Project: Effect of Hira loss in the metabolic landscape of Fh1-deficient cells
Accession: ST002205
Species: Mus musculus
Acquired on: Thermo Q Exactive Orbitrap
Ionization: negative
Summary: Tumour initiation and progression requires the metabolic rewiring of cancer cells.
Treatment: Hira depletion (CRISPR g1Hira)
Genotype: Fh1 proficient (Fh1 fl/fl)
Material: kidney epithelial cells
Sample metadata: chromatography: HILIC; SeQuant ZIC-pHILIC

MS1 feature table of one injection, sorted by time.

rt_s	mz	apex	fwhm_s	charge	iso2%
276	359.133	4.9e5	15	-	-
276	323.009	4.8e5	15	1	-
276	324.006	4.6e5	16	-	-
276	192.034	4.6e5	19	-	-
276	100.041	3.3e5	17	-	-
276	229.072	2.9e5	150	-	-
276	225.077	2.4e5	129	-	-
276	337.088	2.1e5	16	-	-
276	297.095	2.0e5	10	-	-
276	244.119	1.6e5	35	-	-
276	134.865	1.0e5	16	-	-
276	244.032	9.9e4	13	-	-
277	136.992	7.2e5	135	-	-
277	296.115	2.0e5	45	-	-
277	132.868	1.6e5	31	-	-
277	176.818	1.5e5	38	-	-
277	137.025	1.5e5	31	-	-
277	311.170	1.4e5	125	-	-
277	325.185	1.4e5	44	-	-
277	270.099	1.0e5	125	-	-
277	176.057	9.9e4	34	-	-
277	381.977	9.4e4	12	-	-
278	265.149	5.8e5	57	1	-
278	173.057	5.2e5	21	-	-
278	219.099	5.1e5	22	-	-
278	80.965	3.9e5	156	-	-
278	241.072	3.7e5	139	-	-
278	266.064	3.2e5	17	-	-
278	367.119	2.2e5	31	-	-
278	208.935	2.2e5	19	-	-
278	461.161	1.8e5	50	1	-
278	188.037	1.4e5	19	-	-
278	419.012	1.4e5	24	-	-
278	149.041	1.2e5	15	-	-
278	418.188	1.2e5	30	-	-
278	155.002	1.1e5	113	-	-
279	121.051	8.7e5	13	-	-
279	244.095	2.8e5	17	-	-
279	149.043	2.5e5	15	-	-
279	148.039	2.4e5	15	-	-
279	282.994	1.8e5	19	-	-
279	216.088	1.7e5	35	-	-
279	173.082	1.4e5	22	-	-
279	284.992	1.4e5	21	-	-
279	530.256	1.2e5	14	-	-
279	377.034	1.2e5	17	-	-
280	444.200	3.7e5	33	1	-
280	225.025	1.4e5	14	-	-
280	246.110	1.0e5	34	-	-
280	303.002	1.0e5	15	-	-
280	245.067	9.5e4	45	-	-
282	194.906	3.9e5	104	-	-
282	170.083	1.6e5	122	-	-
283	172.993	2.1e5	36	-	-
287	125.900	1.3e5	8	-	-
287	392.127	1.1e5	23	-	-
289	256.094	1.4e5	24	-	-
289	412.075	9.8e4	44	-	-
290	203.091	1.0e5	14	-	-
292	225.065	3.6e5	20	1	-
292	625.260	2.1e5	19	1	-
292	455.026	1.4e5	15	-	-
293	407.174	3.1e5	12	1	-
293	116.051	2.2e5	15	-	-
293	640.244	2.0e5	14	1	-
293	204.080	1.0e5	15	-	-
293	336.899	1.0e5	19	-	-
294	93.035	1.1e6	31	-	-
294	115.004	5.1e5	15	-	-
294	429.155	3.8e5	13	1	-
294	225.056	1.8e5	34	-	-
294	172.001	1.3e5	41	-	-
296	411.091	1.2e5	98	-	-
296	215.068	1.0e5	30	-	-
297	125.900	1.2e5	11	-	-
298	111.009	9.7e4	152	-	-
299	274.105	1.7e5	42	-	-
299	137.036	1.6e5	63	-	-
299	226.084	1.4e5	33	-	-
300	113.036	7.9e5	32	1	-
300	330.991	3.9e5	28	1	-
300	239.060	3.0e5	30	-	-
300	198.955	9.9e4	76	-	-
300	107.934	9.5e4	92	-	-
301	155.047	1.0e5	43	-	-
303	141.067	1.1e5	77	-	-
306	125.900	1.1e5	28	-	-
310	214.022	1.5e5	20	-	-
310	167.054	9.5e4	11	-	-
312	309.060	2.2e5	16	-	-
313	93.035	1.2e6	32	-	-
313	250.037	1.2e5	92	-	-
318	106.041	1.2e5	14	-	-
319	180.034	5.6e5	26	-	-
319	146.083	4.0e5	21	-	-
319	354.000	2.7e5	23	-	-
319	105.936	1.7e5	83	-	-
319	125.900	1.3e5	21	-	-
321	320.048	1.0e5	20	-	-
325	243.063	1.2e6	17	1	-
